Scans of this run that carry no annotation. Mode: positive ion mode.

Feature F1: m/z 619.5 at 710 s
{"masses": [123.0,198.0,201.0,227.0,233.1,254.2,257.2,298.9,312.9,329.2,335.3,341.3,344.9,363.3,544.9,617.3,619.5,619.5], "heights": [11,15,14,26,10,10,12,13,15,11,19,11,10,16,10,11,12,100]}

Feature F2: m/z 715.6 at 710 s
{"masses": [133.0,159.0,227.0,239.0,242.9,243.9,271.0,294.9,310.9,311.1,326.9,363.3,446.9,542.9,647.6,648.6,648.7,649.6], "heights": [15,22,33,13,36,13,15,13,12,12,15,26,14,14,100,57,14,31]}

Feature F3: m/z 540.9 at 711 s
{"masses": [123.1,130.0,134.0,135.0,159.0,198.0,199.0,201.0,203.0,227.0,230.9,270.3,271.0,377.2,441.2,507.3,538.3,538.6], "heights": [13,35,15,27,11,33,12,100,13,25,13,12,19,17,12,14,12,12]}

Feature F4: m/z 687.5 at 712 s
{"masses": [159.0,199.0,227.0,240.3,242.9,319.2,336.9,362.9,363.3,553.3,560.8,619.5,620.5,621.5,626.8,685.4,687.4,687.5], "heights": [15,12,12,11,17,12,18,16,13,13,12,100,37,13,14,46,15,13]}

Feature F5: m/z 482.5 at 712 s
{"masses": [97.1,126.1,130.0,156.2,160.0,226.3,240.9,252.6,254.3,258.3,282.3,283.3,286.3,301.1,348.1,464.5,465.5,482.5], "heights": [21,15,15,14,14,15,14,16,42,42,28,15,14,15,17,19,22,100]}

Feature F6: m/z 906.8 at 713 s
{"masses": [227.0,271.0,294.9,349.2,362.9,430.9,431.9,498.9,499.9,566.9,567.9,622.9,634.9,635.9,682.8,719.9,792.6,906.5], "heights": [100,15,40,13,47,95,14,55,13,47,16,14,15,13,15,15,14,14]}

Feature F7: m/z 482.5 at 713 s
{"masses": [164.1,209.0,230.3,231.3,232.9,235.1,254.2,254.3,282.3,283.3,286.3,351.3,353.0,375.3,414.3,464.5,465.5,482.5], "heights": [8,11,10,10,8,8,11,26,8,9,12,8,11,11,11,16,12,100]}

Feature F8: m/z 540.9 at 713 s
{"masses": [107.0,130.0,133.0,135.0,159.0,185.1,198.0,201.0,227.0,227.0,260.9,266.0,271.0,282.3,317.0,336.9,366.4,441.2], "heights": [21,40,34,52,37,21,19,100,30,25,20,39,22,20,23,24,21,20]}

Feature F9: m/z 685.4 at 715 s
{"masses": [150.1,218.9,287.2,328.0,329.2,354.9,362.9,396.9,420.9,430.9,459.9,528.8,619.5,620.5,621.6,639.8,676.9,685.4], "heights": [17,23,16,18,17,17,17,17,16,17,18,17,96,31,18,17,20,100]}

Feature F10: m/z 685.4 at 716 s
{"masses": [150.1,159.0,161.1,227.0,239.0,247.1,249.2,282.0,345.3,399.3,564.5,570.9,619.5,620.5,627.6,657.4,683.4,685.4], "heights": [16,40,16,15,14,16,13,14,14,14,12,13,57,39,17,18,22,100]}

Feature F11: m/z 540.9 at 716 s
{"masses": [133.0,134.0,135.0,150.2,159.0,184.2,198.0,201.0,227.0,253.1,269.0,271.0,336.9,400.9,412.8,538.6,538.8,539.3], "heights": [17,24,23,18,43,26,19,100,22,17,21,21,21,20,21,28,18,21]}

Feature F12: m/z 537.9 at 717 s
{"masses": [130.0,151.1,159.0,192.1,198.0,201.0,202.0,227.0,229.0,266.0,267.1,282.3,310.9,336.9,466.9,494.6,513.3,534.8], "heights": [100,22,26,27,23,87,23,47,24,47,27,22,24,28,26,22,24,25]}

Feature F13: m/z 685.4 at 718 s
{"masses": [130.0,135.1,159.0,212.9,223.1,227.0,266.0,329.2,401.9,425.2,434.9,578.5,619.5,623.7,660.0,673.9,683.6,685.4], "heights": [28,29,28,26,24,100,44,29,23,25,29,23,70,23,26,27,28,63]}

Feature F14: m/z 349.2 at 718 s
{"masses": [130.0,164.9,228.1,303.2,310.1,347.2,347.2,347.3,349.2], "heights": [46,29,42,33,8,12,26,38,100]}

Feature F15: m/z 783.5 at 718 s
{"masses": [135.0,159.0,184.1,186.1,201.0,242.9,266.0,404.9,485.9,515.9,536.9,585.5,597.5,647.6,648.6,649.6,721.5,722.5], "heights": [19,58,51,18,25,22,38,18,18,18,17,16,19,100,46,22,20,22]}

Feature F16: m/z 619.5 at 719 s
{"masses": [135.0,146.0,159.0,201.0,205.1,221.0,222.1,226.9,247.2,255.0,336.9,364.3,404.9,464.0,538.2,582.3,619.5,619.5], "heights": [25,26,25,24,23,23,25,100,28,32,25,29,35,27,25,33,36,41]}

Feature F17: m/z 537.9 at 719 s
{"masses": [130.0,133.0,159.0,160.0,179.1,198.0,201.0,227.0,229.0,232.9,266.0,282.3,283.3,286.3,299.3,399.9,512.9,513.6], "heights": [85,27,100,35,27,51,91,48,28,35,41,61,30,32,52,37,28,27]}

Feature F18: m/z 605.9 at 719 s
{"masses": [130.0,131.0,198.0,201.0,202.0,222.0,227.0,243.0,266.0,268.9,287.2,336.9,337.2,338.9,378.8,413.3,604.3,605.9], "heights": [21,18,50,84,24,19,100,22,78,17,16,17,17,16,16,20,21,20]}

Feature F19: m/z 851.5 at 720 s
{"masses": [150.1,159.0,171.0,216.9,227.0,271.0,303.9,304.0,311.0,336.9,362.9,378.9,498.9,514.0,514.9,647.6,648.6,728.8], "heights": [27,67,22,26,100,32,22,21,24,24,21,37,21,26,27,61,25,23]}

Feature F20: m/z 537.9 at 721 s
{"masses": [130.0,133.0,159.0,162.9,172.1,198.0,201.0,226.9,249.2,254.3,266.0,282.3,299.3,299.3,329.2,330.2,336.9,492.6], "heights": [100,22,33,23,21,22,95,38,22,23,46,59,29,26,21,24,20,20]}

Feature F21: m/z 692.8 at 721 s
{"masses": [135.0,159.0,160.0,201.0,216.9,218.9,227.0,243.9,271.0,294.9,301.2,352.9,362.9,397.2,404.9,438.9,638.9,690.5], "heights": [21,20,22,41,40,22,100,24,19,39,21,61,34,21,23,21,20,21]}

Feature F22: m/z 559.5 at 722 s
{"masses": [141.0,159.0,201.0,216.9,227.0,228.0,271.0,355.1,357.2,378.1,413.4,416.9,445.8,470.9,536.5,557.4,559.3,559.5], "heights": [6,13,6,12,16,7,6,6,6,7,6,7,8,6,6,7,7,100]}

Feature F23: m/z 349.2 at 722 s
{"masses": [107.0,120.1,123.1,216.1,216.1,223.1,235.1,337.2,346.3,349.2], "heights": [26,26,16,29,11,27,14,23,19,100]}

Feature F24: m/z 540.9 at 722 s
{"masses": [130.0,131.0,135.0,175.0,198.0,201.0,222.0,227.0,229.0,266.0,271.0,272.1,276.2,283.3,369.3,483.5,489.9,540.9], "heights": [24,24,29,23,25,100,23,69,22,21,27,31,23,31,22,23,22,30]}

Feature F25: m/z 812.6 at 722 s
{"masses": [134.1,150.1,151.1,159.0,227.0,249.2,267.0,294.9,336.9,362.9,395.2,401.9,404.9,472.9,474.9,498.9,647.6,812.8], "heights": [12,100,21,16,24,9,9,19,18,15,9,11,12,19,10,12,13,11]}

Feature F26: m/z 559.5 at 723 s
{"masses": [137.1,159.0,198.0,201.0,217.1,227.0,276.9,286.0,404.9,488.8,513.3,513.6,525.3,557.4,558.0,559.4,559.5,559.6], "heights": [8,15,6,10,6,25,6,6,7,6,6,8,7,6,7,6,100,7]}

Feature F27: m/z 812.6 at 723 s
{"masses": [150.1,151.1,159.0,201.0,227.0,266.0,267.0,271.0,294.9,336.9,362.9,401.9,404.9,407.0,430.9,472.9,671.0,673.9], "heights": [100,21,13,20,14,11,11,18,12,12,10,12,12,15,11,12,11,8]}

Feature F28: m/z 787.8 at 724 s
{"masses": [159.0,227.0,242.9,243.9,271.0,294.9,378.9,379.9,381.1,381.3,430.9,446.9,447.9,488.9,532.9,560.5,648.6,745.6], "heights": [35,100,21,22,51,22,35,24,22,19,29,20,29,21,21,21,32,20]}

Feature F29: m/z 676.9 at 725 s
{"masses": [91.0,136.1,153.0,201.0,227.0,242.9,266.0,267.0,271.0,336.9,339.0,401.9,404.9,405.0,576.8,582.9,638.8,673.5], "heights": [17,16,16,25,48,18,60,19,54,100,17,31,48,17,18,26,18,17]}

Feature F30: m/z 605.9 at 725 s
{"masses": [99.3,121.0,130.0,135.0,165.0,201.0,227.0,249.1,249.2,266.0,330.2,357.2,368.9,421.9,455.8,457.3,522.6,604.3], "heights": [11,15,15,13,13,100,36,12,17,74,11,12,13,11,13,12,14,14]}

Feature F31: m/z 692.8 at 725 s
{"masses": [130.0,159.0,198.0,227.0,271.0,295.0,311.3,314.0,336.9,352.9,362.9,366.9,420.9,421.2,462.9,472.9,488.2,689.4], "heights": [15,41,16,100,19,18,15,15,22,20,25,16,24,15,16,16,21,19]}

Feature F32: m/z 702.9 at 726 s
{"masses": [159.0,160.0,216.9,227.0,227.0,228.0,294.9,362.9,430.9], "heights": [15,6,7,100,4,5,14,19,8]}

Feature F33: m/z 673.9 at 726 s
{"masses": [107.0,135.0,139.1,150.1,159.0,201.0,227.0,229.0,266.0,268.9,285.3,310.0,311.3,336.9,423.1,423.9,641.9,670.5], "heights": [17,31,18,19,30,100,67,16,90,27,17,17,19,43,21,17,17,16]}

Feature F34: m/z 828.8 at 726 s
{"masses": [159.0,191.0,201.0,227.0,229.0,294.9,333.9,362.9,401.9,420.9,422.9,430.9,498.9,556.9,566.9,626.8,650.9,716.3], "heights": [37,33,35,77,51,42,34,52,33,88,42,38,44,100,52,42,54,39]}

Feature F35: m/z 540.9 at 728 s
{"masses": [91.0,135.0,141.0,150.1,159.0,199.0,201.0,230.9,243.9,244.0,255.1,266.0,299.3,328.9,427.0,498.9,540.9,541.1], "heights": [14,13,14,14,13,14,100,16,13,15,13,13,13,14,13,16,16,16]}

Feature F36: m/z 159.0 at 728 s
{"masses": [115.1,118.1,131.1,143.1,145.1,146.1,159.1], "heights": [16,53,64,38,97,100,49]}

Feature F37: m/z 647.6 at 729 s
{"masses": [135.0,159.0,227.0,240.0,249.9,277.2,282.3,309.0,404.9,418.0,482.9,553.9,624.7,644.4,645.4,647.5,647.6,647.6], "heights": [22,29,100,26,25,27,39,27,27,23,28,22,24,31,28,24,73,29]}

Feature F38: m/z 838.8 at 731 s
{"masses": [159.0,179.0,201.0,227.0,228.0,257.0,271.0,294.9,362.9,363.9,390.9,430.9,431.9,446.9,498.9,566.9,574.2,634.9], "heights": [7,7,9,91,10,7,7,16,100,15,7,100,12,7,40,13,7,10]}

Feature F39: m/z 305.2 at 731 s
{"masses": [87.7,91.1,92.1,203.3,212.2,214.3,215.3,218.1,220.1,289.1,303.1,303.3,305.2,305.2,305.3], "heights": [3,26,17,3,67,10,12,25,8,32,26,36,100,23,21]}

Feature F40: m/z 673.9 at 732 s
{"masses": [130.0,159.0,161.0,201.0,227.0,228.0,266.0,271.0,272.9,276.9,316.2,334.0,336.9,351.9,439.2,500.9,517.4,559.2], "heights": [36,27,18,100,84,19,63,17,15,14,18,20,43,15,15,16,17,15]}

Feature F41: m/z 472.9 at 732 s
{"masses": [130.0,133.0,135.0,155.1,159.0,197.1,200.2,201.0,201.0,203.1,222.0,227.0,231.9,263.9,298.9,403.2,471.4,473.2], "heights": [38,32,100,26,23,25,28,75,24,24,22,34,37,33,23,26,28,28]}

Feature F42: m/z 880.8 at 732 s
{"masses": [159.0,227.0,228.0,332.8,363.0,430.9,447.0,469.9,472.9,474.9,537.9,540.9,676.9,706.8,742.9,745.1,787.9,813.4], "heights": [30,100,26,20,30,30,22,47,37,22,20,38,24,21,37,23,26,24]}

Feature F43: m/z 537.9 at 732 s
{"masses": [130.0,135.0,159.0,198.0,201.0,207.1,227.0,228.0,230.9,245.0,249.1,267.0,282.3,285.8,298.9,366.9,535.4,538.3], "heights": [15,12,37,14,100,13,49,13,20,12,14,26,19,12,17,16,12,16]}

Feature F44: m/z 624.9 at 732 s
{"masses": [159.0,165.1,201.0,205.1,216.9,218.9,227.0,229.0,230.9,263.1,266.2,271.0,298.9,309.3,311.3,337.9,406.2,622.4], "heights": [47,25,39,24,69,38,100,29,21,20,21,22,23,26,21,21,35,64]}

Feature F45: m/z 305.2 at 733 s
{"masses": [212.2,213.2,276.1,289.2,290.2,305.2,305.2], "heights": [46,25,21,16,30,100,42]}

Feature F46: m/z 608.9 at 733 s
{"masses": [135.0,150.1,159.0,199.0,199.0,201.0,202.0,227.0,266.0,268.0,282.3,294.9,319.1,381.1,405.2,434.9,461.3,494.6], "heights": [19,13,12,11,15,100,21,29,24,13,12,12,11,13,11,15,14,12]}

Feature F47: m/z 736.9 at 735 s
{"masses": [103.0,135.0,159.0,177.0,226.9,227.0,228.0,253.1,266.0,359.1,362.9,430.9,468.9,498.9,634.9,668.9,733.6,736.5], "heights": [20,24,26,25,20,100,19,24,53,28,44,23,32,29,27,20,28,25]}

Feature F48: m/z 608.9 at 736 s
{"masses": [135.0,138.1,159.0,201.0,202.0,208.9,221.1,227.0,229.0,242.9,266.0,271.0,314.9,336.9,378.9,435.2,498.9,606.7], "heights": [26,18,39,100,15,18,18,40,16,15,43,53,21,38,16,19,16,17]}

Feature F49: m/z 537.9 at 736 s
{"masses": [130.0,159.0,162.9,198.0,199.0,201.0,202.0,227.0,320.9,334.0,348.9,353.2,353.8,369.2,479.6,520.6,535.3,538.3], "heights": [97,70,20,35,22,100,35,40,25,20,24,22,31,25,22,20,20,22]}

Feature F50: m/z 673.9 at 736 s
{"masses": [136.0,159.0,172.1,198.0,199.0,201.0,227.0,266.0,267.0,310.9,336.9,366.9,378.9,404.9,404.9,430.9,434.9,638.8], "heights": [13,34,13,20,17,100,54,90,22,13,38,14,12,13,13,12,13,12]}

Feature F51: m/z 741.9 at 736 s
{"masses": [108.1,159.0,194.0,201.0,218.1,227.0,266.0,267.0,276.9,294.9,300.9,330.8,336.9,362.9,404.9,676.6,714.8,741.6], "heights": [38,47,42,54,37,100,65,66,38,64,36,34,69,59,58,39,37,36]}

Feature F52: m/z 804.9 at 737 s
{"masses": [180.1,227.0,266.0,276.9,294.9,362.9,402.0,430.9,445.9,469.9,489.9,583.3,600.9,604.9,605.9,651.8,702.9,770.9], "heights": [27,100,27,24,50,65,37,63,24,27,27,25,28,25,25,26,36,24]}

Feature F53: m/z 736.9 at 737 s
{"masses": [159.0,227.0,235.1,243.9,295.0,329.0,362.9,381.3,430.9,498.9,530.9,535.9,561.6,599.1,670.4,734.5,734.6,736.9], "heights": [65,100,19,21,18,20,28,53,56,20,19,18,18,27,22,22,20,21]}

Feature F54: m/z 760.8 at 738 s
{"masses": [159.0,160.0,184.1,227.0,294.9,336.9,352.9,420.9,430.9,488.9,490.9,540.9,558.9,561.9,598.9,665.9,758.6,758.8], "heights": [95,42,34,100,61,63,31,54,54,85,52,31,36,42,31,34,47,33]}

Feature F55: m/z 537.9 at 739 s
{"masses": [107.0,130.0,145.0,159.0,160.0,193.1,198.0,201.0,227.0,255.3,266.0,266.0,267.0,282.3,298.9,407.2,414.8,520.6], "heights": [19,43,20,42,19,19,39,100,31,18,40,20,20,18,20,18,23,33]}

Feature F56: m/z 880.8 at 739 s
{"masses": [135.0,227.0,352.9,362.9,362.9,430.9,469.9,472.9,498.9,540.9,566.9,574.0,605.9,608.9,631.8,676.9,741.9,876.8], "heights": [33,97,30,31,30,35,37,45,48,47,47,41,40,100,36,40,29,30]}

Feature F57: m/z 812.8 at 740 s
{"masses": [139.3,150.1,151.1,227.0,242.9,266.0,294.9,401.9,430.9,472.9,537.9,540.9,592.8,605.9,608.9,620.4,675.6,714.8], "heights": [12,100,21,54,11,28,17,15,14,17,17,25,11,18,12,12,13,13]}

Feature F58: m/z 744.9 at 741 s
{"masses": [202.0,227.0,255.9,336.9,362.9,378.9,404.9,407.0,430.9,469.9,472.9,474.9,540.9,566.9,608.9,610.9,675.6,742.6], "heights": [30,100,30,59,41,31,88,35,30,33,59,40,32,45,31,36,64,31]}

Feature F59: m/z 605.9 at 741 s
{"masses": [130.0,158.8,159.0,198.0,201.0,219.1,222.0,227.0,249.2,266.0,297.0,336.9,357.3,370.0,520.6,569.8,603.4,603.5], "heights": [35,20,22,37,68,20,28,45,21,100,20,22,21,27,20,23,23,20]}

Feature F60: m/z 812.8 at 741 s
{"masses": [135.1,150.1,151.1,213.0,227.0,266.0,283.1,362.9,404.9,407.0,430.9,469.9,472.9,537.9,544.9,605.9,608.9,676.9], "heights": [11,100,15,12,42,15,13,16,16,11,25,15,31,20,11,13,12,14]}

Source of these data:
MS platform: maXis
This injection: run type: blank
Project: CF sinusitis samples
Accession: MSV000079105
